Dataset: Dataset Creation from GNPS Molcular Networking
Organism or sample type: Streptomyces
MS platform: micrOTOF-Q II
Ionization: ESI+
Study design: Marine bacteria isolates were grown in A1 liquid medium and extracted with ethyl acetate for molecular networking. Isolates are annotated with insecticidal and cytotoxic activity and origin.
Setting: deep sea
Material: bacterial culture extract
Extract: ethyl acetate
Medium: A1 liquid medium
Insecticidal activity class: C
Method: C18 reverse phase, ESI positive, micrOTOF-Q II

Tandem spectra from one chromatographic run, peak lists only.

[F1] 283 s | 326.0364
95.059 | 107; 103.049 | 67; 110.070 | 331; 115.063 | 44; 130.062 | 300; 261.032 | 123; 296.149 | 67; 307.147 | 64; 308.027 | 275; 309.013 | 58; 310.016 | 47; 324.148 | 999; 326.037 | 379

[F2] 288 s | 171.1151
56.025 | 53; 77.888 | 78; 91.051 | 290; 95.056 | 134; 97.068 | 91; 98.092 | 999; 99.098 | 256; 101.008 | 41; 101.062 | 97; 102.043 | 115; 103.037 | 41; 105.145 | 59; 113.045 | 128; 122.061 | 119; 124.072 | 150; 126.074 | 112

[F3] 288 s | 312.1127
94.069 | 53; 97.024 | 63; 103.060 | 55; 106.040 | 325; 108.056 | 326; 109.052 | 452; 110.078 | 55; 111.038 | 58; 119.032 | 93; 121.018 | 46; 129.089 | 51; 133.051 | 999; 134.048 | 111; 136.990 | 44; 150.078 | 860; 151.097 | 44; 163.034 | 43; 264.131 | 57; 265.102 | 53; 268.128 | 54; 269.063 | 51; 271.038 | 81; 284.108 | 87; 289.051 | 130; 290.051 | 54; 295.099 | 71; 296.080 | 52; 312.113 | 654

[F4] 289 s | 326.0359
110.073 | 98; 112.020 | 80; 119.036 | 42; 130.069 | 41; 144.087 | 31; 150.088 | 57; 252.002 | 37; 260.021 | 91; 261.038 | 190; 262.036 | 36; 264.004 | 81; 277.000 | 41; 279.015 | 51; 280.007 | 133; 295.026 | 138; 308.028 | 752; 309.032 | 135; 309.163 | 37; 310.030 | 76; 324.146 | 330; 326.035 | 999

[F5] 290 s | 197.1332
91.052 | 384; 94.066 | 125; 95.075 | 468; 97.025 | 942; 98.055 | 659; 99.048 | 142; 103.053 | 223; 104.057 | 204; 105.062 | 204; 106.059 | 264; 107.052 | 999; 108.048 | 340; 109.062 | 457; 110.034 | 125; 111.043 | 133; 112.068 | 131; 113.055 | 136; 115.045 | 128; 119.066 | 155; 121.062 | 354; 122.061 | 231; 123.096 | 199; 125.047 | 150; 126.086 | 125; 127.073 | 147; 139.040 | 267; 168.078 | 150; 181.082 | 166

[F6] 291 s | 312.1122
97.025 | 83; 106.037 | 97; 108.059 | 130; 109.057 | 107; 112.024 | 104; 130.029 | 63; 133.051 | 577; 136.056 | 83; 150.077 | 999; 151.076 | 65; 310.150 | 44; 312.114 | 302

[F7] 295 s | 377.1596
97.036 | 25; 112.063 | 29; 118.064 | 33; 120.080 | 23; 122.066 | 90; 123.072 | 30; 134.032 | 26; 139.101 | 29; 146.072 | 32; 151.105 | 28; 205.021 | 27; 256.061 | 27; 264.088 | 56; 266.126 | 25; 269.102 | 26; 270.193 | 25; 285.153 | 28; 297.053 | 25; 315.088 | 29; 325.156 | 26; 329.166 | 27; 339.139 | 23; 341.229 | 29; 342.158 | 25; 358.194 | 27; 359.154 | 25; 375.140 | 49; 377.163 | 999

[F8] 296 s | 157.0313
94.040 | 170; 98.057 | 138; 98.125 | 87; 103.054 | 147; 105.049 | 253; 130.066 | 999; 130.841 | 97; 140.016 | 203; 143.090 | 55

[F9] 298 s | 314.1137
94.034 | 77; 95.064 | 75; 97.021 | 126; 100.029 | 80; 106.062 | 68; 108.055 | 230; 109.046 | 169; 110.031 | 201; 112.020 | 999; 113.026 | 135; 120.045 | 66; 133.050 | 358; 139.074 | 119; 150.079 | 283; 151.071 | 101; 152.068 | 68; 163.046 | 124; 171.097 | 80; 183.116 | 68; 252.131 | 72; 257.161 | 87; 266.188 | 77; 271.120 | 70; 282.131 | 82; 295.082 | 171; 297.049 | 87; 298.110 | 83; 312.139 | 346

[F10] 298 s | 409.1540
110.101 | 48; 112.026 | 53; 277.118 | 999; 278.120 | 168; 280.108 | 53; 409.155 | 172

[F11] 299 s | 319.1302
97.080 | 47; 98.046 | 46; 106.060 | 44; 109.072 | 134; 110.931 | 44; 115.052 | 112; 121.076 | 85; 123.076 | 86; 132.037 | 45; 137.013 | 47; 139.082 | 51; 142.056 | 60; 158.091 | 43; 169.056 | 54; 254.152 | 54; 256.110 | 53; 259.157 | 51; 271.094 | 48; 273.125 | 62; 278.963 | 56; 281.981 | 53; 282.092 | 120; 284.085 | 50; 286.091 | 43; 300.094 | 107; 301.124 | 166; 317.124 | 89; 319.129 | 999

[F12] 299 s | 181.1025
91.048 | 437; 93.059 | 360; 94.057 | 558; 95.060 | 185; 97.960 | 180; 105.045 | 252; 107.060 | 382; 108.052 | 158; 109.097 | 855; 110.059 | 220; 113.055 | 257; 115.036 | 194; 118.045 | 234; 119.083 | 320; 120.081 | 166; 121.075 | 985; 122.062 | 999; 125.091 | 166; 132.063 | 234; 133.073 | 468; 134.055 | 198; 135.090 | 441; 136.075 | 234; 149.041 | 225; 150.086 | 162; 153.050 | 162; 154.056 | 198; 164.110 | 297

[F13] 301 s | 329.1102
96.071 | 40; 105.043 | 43; 110.071 | 188; 111.057 | 27; 112.017 | 86; 112.074 | 54; 113.021 | 56; 114.045 | 28; 114.993 | 27; 123.081 | 196; 126.038 | 33; 127.073 | 40; 134.096 | 29; 137.084 | 27; 146.053 | 28; 190.101 | 31; 267.088 | 28; 269.069 | 28; 278.059 | 28; 280.111 | 34; 281.099 | 43; 284.073 | 28; 287.112 | 52; 301.063 | 36; 310.135 | 31; 311.158 | 33; 327.133 | 122; 329.110 | 999

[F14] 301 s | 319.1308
57.901 | 20; 105.036 | 20; 111.106 | 29; 112.036 | 22; 115.050 | 21; 118.057 | 21; 122.036 | 21; 124.095 | 37; 126.086 | 23; 128.045 | 21; 134.057 | 20; 146.067 | 52; 150.104 | 21; 182.095 | 56; 239.948 | 23; 259.129 | 33; 265.096 | 55; 266.092 | 37; 273.127 | 24; 282.075 | 67; 283.090 | 21; 299.113 | 106; 300.105 | 39; 301.114 | 305; 302.116 | 65; 303.121 | 45; 317.171 | 125; 319.130 | 999

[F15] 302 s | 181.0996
91.046 | 67; 94.063 | 205; 96.053 | 65; 97.045 | 118; 99.033 | 90; 101.024 | 62; 102.080 | 56; 103.058 | 67; 105.056 | 79; 107.050 | 86; 108.063 | 85; 109.093 | 284; 111.044 | 210; 113.107 | 72; 115.052 | 67; 118.051 | 244; 119.996 | 60; 120.077 | 67; 121.073 | 999; 122.073 | 323; 125.060 | 127; 130.062 | 71; 131.053 | 85; 133.076 | 387; 135.064 | 69; 137.081 | 62; 164.071 | 76; 167.079 | 113

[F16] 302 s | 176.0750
91.039 | 66; 102.044 | 334; 103.053 | 983; 104.056 | 102; 105.028 | 48; 106.066 | 42; 107.040 | 47; 108.079 | 43; 115.051 | 64; 119.060 | 82; 120.078 | 105; 121.070 | 41; 128.045 | 135; 129.063 | 52; 130.062 | 999; 131.060 | 117; 133.063 | 46; 158.063 | 197; 159.114 | 50

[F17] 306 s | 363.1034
281.087 | 49; 299.103 | 999; 300.106 | 150; 363.105 | 163

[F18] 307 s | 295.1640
91.052 | 7; 94.038 | 9; 97.037 | 5; 107.064 | 6; 108.054 | 6; 109.046 | 9; 119.037 | 25; 120.077 | 106; 122.070 | 5; 123.084 | 6; 127.051 | 7; 133.070 | 6; 136.057 | 76; 137.056 | 8; 146.094 | 15; 147.086 | 9; 149.062 | 6; 159.087 | 6; 161.103 | 21; 162.073 | 5; 164.094 | 29; 268.100 | 14; 276.150 | 8; 279.116 | 6; 293.144 | 24; 295.164 | 999

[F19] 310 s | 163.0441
105.064 | 999; 107.057 | 180; 112.065 | 199; 116.049 | 172; 116.979 | 59; 119.899 | 55; 120.054 | 101; 121.074 | 137; 139.968 | 66

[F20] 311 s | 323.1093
99.036 | 108; 105.068 | 155; 110.068 | 108; 111.044 | 209; 115.057 | 95; 116.063 | 119; 120.057 | 97; 122.054 | 97; 123.077 | 205; 130.070 | 151; 137.102 | 95; 155.023 | 115; 162.050 | 95; 259.109 | 999; 262.102 | 99; 265.165 | 97; 266.097 | 124; 267.133 | 99; 271.981 | 106; 277.130 | 171; 286.079 | 106; 287.087 | 191; 304.124 | 149; 305.109 | 324; 306.157 | 234; 307.131 | 236; 321.091 | 173; 321.196 | 142

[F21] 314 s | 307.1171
91.043 | 102; 97.011 | 91; 100.071 | 124; 105.036 | 141; 106.059 | 102; 107.060 | 124; 109.053 | 117; 110.077 | 106; 113.068 | 106; 122.074 | 164; 123.082 | 265; 124.105 | 102; 130.069 | 248; 134.064 | 91; 151.114 | 128; 260.085 | 88; 261.115 | 248; 261.988 | 99; 266.080 | 126; 277.157 | 130; 278.123 | 117; 279.127 | 999; 280.114 | 93; 288.158 | 130; 289.121 | 426; 290.122 | 159; 291.140 | 190; 305.108 | 930

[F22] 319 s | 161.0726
90.985 | 48; 91.041 | 111; 92.045 | 166; 105.058 | 90; 106.059 | 127; 113.070 | 111; 116.047 | 182; 118.062 | 275; 120.040 | 999; 132.063 | 90; 135.059 | 71; 145.120 | 95; 146.975 | 119

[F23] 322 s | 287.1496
91.055 | 8; 103.064 | 9; 104.059 | 11; 105.068 | 18; 107.056 | 31; 110.064 | 17; 121.042 | 14; 122.073 | 16; 123.073 | 19; 127.028 | 13; 129.078 | 10; 130.073 | 9; 133.092 | 10; 139.098 | 47; 149.076 | 10; 161.068 | 11; 211.079 | 9; 241.133 | 10; 253.098 | 22; 256.103 | 8; 267.103 | 20; 268.090 | 10; 269.129 | 13; 270.121 | 14; 270.736 | 9; 271.110 | 94; 285.142 | 24; 287.151 | 999

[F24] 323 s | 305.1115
92.047 | 23; 94.061 | 19; 97.019 | 22; 105.056 | 21; 107.047 | 23; 108.081 | 24; 110.064 | 40; 120.055 | 23; 122.070 | 67; 123.078 | 165; 124.084 | 47; 130.066 | 18; 133.059 | 19; 138.036 | 18; 139.040 | 31; 161.048 | 23; 190.822 | 23; 258.098 | 20; 259.132 | 19; 262.104 | 26; 277.112 | 330; 278.110 | 55; 279.114 | 31; 287.134 | 104; 287.985 | 22; 289.120 | 78; 303.133 | 31; 305.107 | 999

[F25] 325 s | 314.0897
103.046 | 203; 107.038 | 233; 108.044 | 121; 110.113 | 117; 116.986 | 107; 117.065 | 112; 118.062 | 126; 126.018 | 135; 129.098 | 119; 130.061 | 119; 132.054 | 212; 134.050 | 754; 143.070 | 147; 161.086 | 128; 182.041 | 189; 262.103 | 334; 265.143 | 138; 266.088 | 110; 278.166 | 128; 279.123 | 170; 280.114 | 343; 283.104 | 112; 289.047 | 299; 294.132 | 999; 295.122 | 203; 297.140 | 236; 298.118 | 294; 312.140 | 294

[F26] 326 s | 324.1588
107.066 | 152; 111.074 | 291; 112.016 | 423; 112.098 | 172; 122.073 | 159; 132.066 | 202; 134.057 | 159; 139.109 | 192; 149.083 | 165; 258.091 | 152; 261.072 | 218; 262.089 | 261; 267.061 | 225; 270.138 | 152; 275.991 | 185; 276.113 | 539; 277.120 | 999; 278.116 | 231; 286.148 | 162; 288.120 | 248; 304.107 | 205; 305.106 | 866; 306.142 | 466; 307.157 | 579; 308.106 | 298; 308.251 | 155; 309.135 | 370; 322.127 | 519

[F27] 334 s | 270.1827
94.059 | 587; 95.038 | 405; 96.083 | 412; 97.062 | 309; 99.095 | 436; 105.060 | 396; 107.096 | 333; 110.056 | 309; 112.070 | 761; 113.036 | 999; 114.085 | 476; 123.050 | 380; 125.073 | 333; 126.091 | 365; 128.046 | 619; 129.018 | 333; 130.155 | 341; 138.124 | 341; 139.141 | 357; 140.055 | 317; 143.051 | 405; 153.064 | 309; 154.053 | 309; 161.090 | 317; 211.140 | 365; 251.075 | 388; 253.119 | 468; 268.163 | 373

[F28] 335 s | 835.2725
278.104 | 104; 315.045 | 162; 316.038 | 305; 321.122 | 118; 333.063 | 508; 334.052 | 288; 335.951 | 110; 337.042 | 107; 356.058 | 148; 357.059 | 154; 357.192 | 115; 374.083 | 126; 403.076 | 126; 436.140 | 132; 460.113 | 110; 465.120 | 118; 498.224 | 126; 548.164 | 159; 559.208 | 156; 575.152 | 771; 576.154 | 999; 577.166 | 777; 578.176 | 118; 594.167 | 123; 594.346 | 118; 617.203 | 159; 668.234 | 110; 817.066 | 129

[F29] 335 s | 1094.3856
333.055 | 148; 348.036 | 63; 356.077 | 48; 371.069 | 42; 467.096 | 94; 573.162 | 96; 574.159 | 98; 575.157 | 999; 575.366 | 51; 576.160 | 340; 577.156 | 150; 616.178 | 129; 617.188 | 44; 834.268 | 130; 835.268 | 213; 836.264 | 157; 852.284 | 233; 853.289 | 103; 854.270 | 44; 1094.385 | 45

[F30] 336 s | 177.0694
102.036 | 200; 103.053 | 242; 104.048 | 144; 105.042 | 201; 107.045 | 47; 120.095 | 47; 121.059 | 46; 128.052 | 54; 129.045 | 167; 129.871 | 44; 130.061 | 999; 131.066 | 154; 133.055 | 102; 139.075 | 72; 147.060 | 43; 159.048 | 50; 161.042 | 72

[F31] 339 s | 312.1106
91.049 | 106; 94.035 | 394; 95.040 | 192; 96.053 | 103; 97.028 | 122; 105.059 | 143; 106.066 | 141; 108.036 | 113; 111.055 | 99; 112.048 | 159; 114.090 | 134; 116.067 | 106; 119.066 | 115; 123.068 | 293; 130.059 | 324; 130.163 | 124; 132.079 | 113; 150.083 | 999; 151.073 | 234; 262.984 | 117; 269.118 | 181; 280.128 | 159; 287.044 | 115; 292.113 | 145; 294.171 | 152; 295.129 | 101; 297.119 | 113; 310.160 | 237

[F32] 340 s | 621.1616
125.069 | 79; 132.077 | 67; 147.087 | 91; 148.085 | 83; 261.115 | 85; 270.229 | 74; 279.132 | 426; 280.136 | 202; 315.040 | 75; 333.061 | 384; 335.062 | 66; 341.156 | 106; 345.124 | 66; 355.084 | 71; 356.062 | 75; 359.089 | 103; 360.040 | 64; 361.049 | 999; 362.059 | 155; 363.057 | 95; 367.132 | 64; 370.119 | 118; 374.121 | 66; 378.067 | 64; 402.078 | 105; 509.238 | 71; 575.264 | 117; 576.145 | 137

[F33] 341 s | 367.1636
90.033 | 363; 107.050 | 347; 108.073 | 355; 110.049 | 339; 126.031 | 314; 137.081 | 322; 142.060 | 454; 149.095 | 314; 156.049 | 363; 200.060 | 454; 253.181 | 355; 264.046 | 528; 265.088 | 438; 281.120 | 405; 288.159 | 355; 301.091 | 454; 309.114 | 438; 319.137 | 322; 329.150 | 322; 333.093 | 462; 336.200 | 801; 337.031 | 347; 346.094 | 372; 348.121 | 999; 350.152 | 512; 351.170 | 363; 352.163 | 578; 365.125 | 858

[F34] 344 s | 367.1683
86.059 | 32; 121.075 | 32; 123.084 | 39; 130.055 | 38; 139.088 | 42; 165.108 | 33; 250.097 | 39; 260.098 | 48; 270.070 | 55; 271.105 | 62; 274.072 | 38; 282.107 | 33; 285.051 | 39; 286.111 | 70; 307.009 | 37; 307.121 | 37; 319.134 | 46; 320.135 | 44; 325.043 | 37; 325.137 | 38; 333.115 | 51; 336.047 | 44; 336.201 | 35; 348.170 | 61; 349.143 | 90; 350.183 | 47; 365.204 | 164; 367.164 | 999

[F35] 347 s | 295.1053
91.048 | 194; 92.051 | 57; 100.071 | 129; 103.053 | 300; 120.080 | 140; 121.075 | 61; 131.052 | 53; 167.069 | 48; 198.089 | 44; 201.125 | 41; 231.111 | 66; 261.110 | 57; 266.122 | 44; 276.089 | 49; 277.113 | 103; 278.094 | 113; 293.151 | 999

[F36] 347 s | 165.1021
93.037 | 401; 94.058 | 666; 96.058 | 250; 97.072 | 295; 98.997 | 348; 103.050 | 991; 103.124 | 98; 104.048 | 189; 105.085 | 91; 107.076 | 371; 108.037 | 257; 118.053 | 340; 119.010 | 68; 119.124 | 136; 121.056 | 863; 122.064 | 363; 125.087 | 348; 132.063 | 310; 133.079 | 999; 133.945 | 45; 134.077 | 500; 144.865 | 136; 148.053 | 212

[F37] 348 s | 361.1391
87.040 | 38; 97.037 | 37; 103.057 | 47; 105.073 | 86; 106.046 | 41; 107.050 | 112; 109.069 | 50; 110.052 | 36; 119.042 | 97; 122.089 | 48; 123.073 | 97; 129.061 | 62; 145.083 | 37; 181.079 | 48; 261.114 | 55; 262.995 | 41; 271.162 | 40; 279.148 | 115; 297.974 | 38; 309.049 | 49; 313.142 | 66; 334.071 | 50; 342.163 | 58; 343.184 | 42; 345.033 | 36; 345.163 | 63; 359.149 | 183; 361.137 | 999

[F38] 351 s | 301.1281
95.047 | 56; 103.052 | 73; 107.048 | 999; 115.052 | 130; 130.063 | 654; 131.066 | 79; 135.045 | 116; 152.070 | 93; 283.108 | 47; 284.099 | 444; 285.119 | 639

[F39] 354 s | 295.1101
91.049 | 364; 94.061 | 74; 103.052 | 601; 107.047 | 97; 108.078 | 74; 111.039 | 56; 112.025 | 59; 114.089 | 62; 116.047 | 59; 118.056 | 44; 119.064 | 55; 120.081 | 303; 121.071 | 48; 128.050 | 76; 129.065 | 48; 130.057 | 64; 131.056 | 84; 132.047 | 81; 146.060 | 66; 157.070 | 45; 231.113 | 122; 276.094 | 117; 278.110 | 71; 279.088 | 82; 293.147 | 999

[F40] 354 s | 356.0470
95.046 | 93; 107.048 | 999; 108.052 | 82; 110.030 | 127; 128.042 | 44; 135.042 | 75; 152.071 | 132; 297.127 | 70; 313.048 | 73; 331.043 | 68; 337.108 | 54; 338.040 | 120; 339.051 | 101; 340.037 | 75; 354.065 | 65

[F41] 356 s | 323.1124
91.055 | 62; 105.031 | 63; 106.072 | 52; 107.052 | 136; 109.061 | 51; 114.040 | 97; 115.063 | 75; 118.060 | 49; 120.074 | 68; 122.055 | 55; 124.153 | 45; 126.059 | 56; 130.032 | 51; 130.148 | 53; 132.051 | 68; 261.104 | 171; 263.111 | 50; 271.112 | 46; 276.129 | 58; 281.318 | 49; 283.100 | 51; 289.116 | 91; 304.114 | 83; 305.147 | 82; 306.121 | 121; 307.136 | 108; 321.145 | 190; 323.117 | 999

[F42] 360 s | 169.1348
92.049 | 609; 94.054 | 457; 95.062 | 571; 97.059 | 419; 102.041 | 295; 105.058 | 295; 107.048 | 447; 109.130 | 133; 111.014 | 361; 115.050 | 999; 120.974 | 95; 122.094 | 143; 123.111 | 57; 124.107 | 228; 125.111 | 380; 134.081 | 390; 150.106 | 257; 156.035 | 447

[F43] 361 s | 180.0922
92.043 | 236; 93.043 | 291; 94.083 | 54; 97.062 | 176; 103.046 | 206; 107.054 | 848; 108.042 | 999; 109.081 | 454; 110.018 | 218; 110.065 | 309; 112.934 | 67; 121.071 | 182; 122.056 | 569; 123.064 | 176; 125.081 | 260; 126.048 | 115; 127.056 | 79; 135.092 | 291; 136.137 | 309; 137.133 | 54; 141.058 | 212; 164.105 | 170

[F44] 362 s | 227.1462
86.088 | 119; 91.051 | 355; 96.042 | 358; 97.072 | 316; 98.049 | 167; 103.070 | 140; 104.049 | 179; 107.054 | 186; 109.072 | 149; 110.076 | 142; 113.076 | 708; 114.070 | 312; 115.052 | 999; 116.050 | 252; 117.066 | 197; 121.073 | 206; 122.078 | 126; 124.110 | 286; 125.070 | 188; 128.060 | 124; 129.056 | 121; 130.064 | 241; 132.059 | 144; 154.068 | 474; 155.070 | 316; 181.073 | 252; 182.081 | 179; 211.087 | 195

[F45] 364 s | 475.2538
91.052 | 971; 92.051 | 111; 97.034 | 221; 103.051 | 266; 111.056 | 98; 112.061 | 148; 113.067 | 389; 114.063 | 223; 120.078 | 999; 121.091 | 143; 122.074 | 88; 126.124 | 91; 146.053 | 120; 227.133 | 95; 249.122 | 436; 266.040 | 88; 274.121 | 90; 280.115 | 133; 284.118 | 93; 301.096 | 126; 317.116 | 106; 341.084 | 105; 431.104 | 118; 432.115 | 239; 433.200 | 115; 459.165 | 91; 460.158 | 96; 473.167 | 281

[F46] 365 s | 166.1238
91.050 | 685; 92.040 | 999; 93.062 | 690; 94.075 | 188; 97.072 | 203; 98.961 | 154; 105.078 | 227; 106.063 | 661; 108.076 | 236; 110.027 | 48; 111.064 | 434; 117.054 | 188; 118.065 | 430; 119.067 | 246; 121.083 | 396; 123.095 | 444; 124.099 | 130; 126.052 | 121; 131.074 | 198; 132.075 | 188; 136.102 | 212; 137.101 | 183; 138.079 | 203; 146.114 | 179; 148.112 | 434; 149.113 | 241; 166.127 | 232

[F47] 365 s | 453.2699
91.051 | 111; 97.062 | 120; 107.068 | 79; 113.071 | 999; 114.057 | 394; 124.105 | 110; 125.109 | 108; 126.120 | 88; 136.091 | 97; 137.062 | 126; 154.079 | 79; 226.052 | 85; 227.137 | 255; 266.121 | 78; 271.144 | 83; 277.128 | 171; 284.089 | 107; 289.981 | 79; 301.117 | 189; 309.184 | 82; 318.005 | 154; 319.013 | 81; 321.129 | 86; 323.093 | 92; 323.161 | 139; 359.046 | 100; 438.165 | 138; 451.202 | 315

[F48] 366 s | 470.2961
107.070 | 136; 113.068 | 358; 122.073 | 133; 130.065 | 855; 145.064 | 139; 181.135 | 159; 261.065 | 153; 263.098 | 162; 271.107 | 202; 272.089 | 167; 274.121 | 999; 294.121 | 191; 310.124 | 144; 320.117 | 136; 328.117 | 162; 330.119 | 133; 331.199 | 141; 334.112 | 156; 337.181 | 243; 338.126 | 133; 339.183 | 156; 364.115 | 225; 420.048 | 133; 425.158 | 182; 432.112 | 147; 436.098 | 173; 455.076 | 156; 468.194 | 424

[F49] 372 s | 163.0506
91.048 | 257; 92.046 | 291; 101.936 | 46; 105.067 | 999; 108.040 | 303; 111.963 | 268; 115.072 | 211; 146.037 | 365

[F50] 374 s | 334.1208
97.059 | 48; 103.056 | 51; 109.069 | 40; 113.028 | 72; 115.048 | 77; 116.071 | 40; 121.052 | 72; 125.067 | 65; 130.067 | 297; 141.065 | 43; 170.065 | 49; 270.124 | 999; 271.129 | 163; 275.128 | 67; 318.126 | 43; 319.122 | 44; 332.148 | 110

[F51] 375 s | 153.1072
92.985 | 96; 93.038 | 208; 95.006 | 279; 95.058 | 350; 96.063 | 132; 105.039 | 213; 106.054 | 416; 106.996 | 71; 107.055 | 999; 108.087 | 208; 109.071 | 243; 110.019 | 81; 110.074 | 177; 111.081 | 193; 111.948 | 46; 115.135 | 132; 119.053 | 218; 120.067 | 421; 121.063 | 228; 122.068 | 527; 123.092 | 314; 126.054 | 188; 135.090 | 497; 136.100 | 568
